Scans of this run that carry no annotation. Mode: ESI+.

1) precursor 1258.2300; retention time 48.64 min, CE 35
mz,intensity
393.660,13
598.343,37
705.453,14
708.762,7
710.725,32
719.253,37
721.687,30
828.389,12
884.667,29
886.630,38
889.755,11
901.194,62
907.427,100
951.569,18
973.462,81
982.610,13
1002.587,4
1010.729,11
1023.453,18
1067.216,6
1088.504,19
1108.481,12
1152.782,53
1180.922,40
1192.727,20
1229.659,21

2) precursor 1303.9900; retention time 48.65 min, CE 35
mz,intensity
380.450,81
616.688,66
788.110,36
835.080,54
861.541,61
950.368,83
997.902,41
1049.287,48
1078.795,60
1181.783,39
1214.083,45
1221.610,94
1244.503,49
1275.729,100

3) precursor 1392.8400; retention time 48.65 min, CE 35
mz,intensity
1374.913,100

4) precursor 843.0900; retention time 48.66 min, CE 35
mz,intensity
483.378,27
487.276,13
517.812,17
523.571,35
542.366,19
572.671,20
573.866,47
581.389,30
584.695,53
596.522,60
598.428,59
605.266,30
610.579,24
675.574,18
680.544,54
693.470,61
697.579,17
705.668,18
762.971,60
763.631,14
774.526,53
778.530,76
785.159,57
799.218,19
808.412,23
815.848,100
825.659,53
826.419,20

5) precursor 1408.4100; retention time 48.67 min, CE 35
mz,intensity
448.456,23
596.645,44
624.435,44
957.099,64
1389.834,24
1391.125,100

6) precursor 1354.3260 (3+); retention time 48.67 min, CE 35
mz,intensity
1842.773,3
1853.553,3
1873.094,3
1905.256,4
1922.267,11
1925.100,2
1931.283,9
1934.891,4
1936.134,4
1937.145,13
1941.250,7
1941.923,9
1943.995,20
1957.149,18
1958.337,54
1959.366,5
1964.505,6
1971.550,6
1973.616,6
1976.496,6
1981.367,26
1982.804,100
1984.094,4
1986.630,2
1989.683,6
1995.734,3
1998.053,3
1999.394,5

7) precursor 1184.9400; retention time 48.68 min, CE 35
mz,intensity
374.120,29
403.120,9
566.152,9
601.400,20
701.408,74
765.189,100
794.380,14
908.544,21
954.685,9
955.712,8
1000.536,81
1008.587,25
1017.893,50
1058.256,53
1080.510,9
1105.927,73
1140.333,20
1166.641,42
1168.831,82

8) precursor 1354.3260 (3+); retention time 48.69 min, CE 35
mz,intensity
1868.752,5
1872.661,3
1879.084,4
1920.860,5
1923.254,13
1926.944,6
1928.202,6
1931.161,4
1937.300,8
1943.013,31
1948.380,8
1949.418,3
1950.410,3
1951.505,32
1961.134,25
1971.761,4
1978.291,10
1980.302,100
1982.221,5
1985.342,3
1986.621,21
1987.753,59
1988.794,11
1991.485,4
1993.852,35
1995.596,36
1997.607,9
1998.988,11

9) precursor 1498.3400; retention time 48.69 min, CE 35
mz,intensity
573.584,27
916.188,34
949.370,11
1144.411,8
1244.691,100
1257.136,41

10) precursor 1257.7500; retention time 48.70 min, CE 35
mz,intensity
475.252,43
529.148,42
662.490,48
675.896,74
676.670,28
695.608,27
701.625,13
755.410,35
784.217,63
792.231,42
826.218,33
829.657,34
860.304,67
880.463,23
892.912,38
897.199,100
902.208,35
944.306,89
950.186,18
951.373,43
954.609,16
1057.501,14
1058.879,32
1080.683,52
1123.586,14
1126.693,22
1189.742,59
1203.384,16

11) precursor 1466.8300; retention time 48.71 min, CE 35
mz,intensity
537.056,16
975.711,75
1449.100,49
1449.912,100

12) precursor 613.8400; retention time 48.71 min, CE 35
mz,intensity
198.112,15
304.884,16
354.149,100
370.298,75
420.098,24
431.394,22
439.349,15
467.289,17
516.668,17
530.630,37
532.449,31
546.976,23
569.617,25
586.306,17
596.068,57
596.705,30
597.453,51

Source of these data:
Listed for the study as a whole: food metagenome, blank sample
Mass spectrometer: LTQ-FT (Thermo Fisher Scientific)
Sample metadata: organism: food metagenome; food: Bread
Data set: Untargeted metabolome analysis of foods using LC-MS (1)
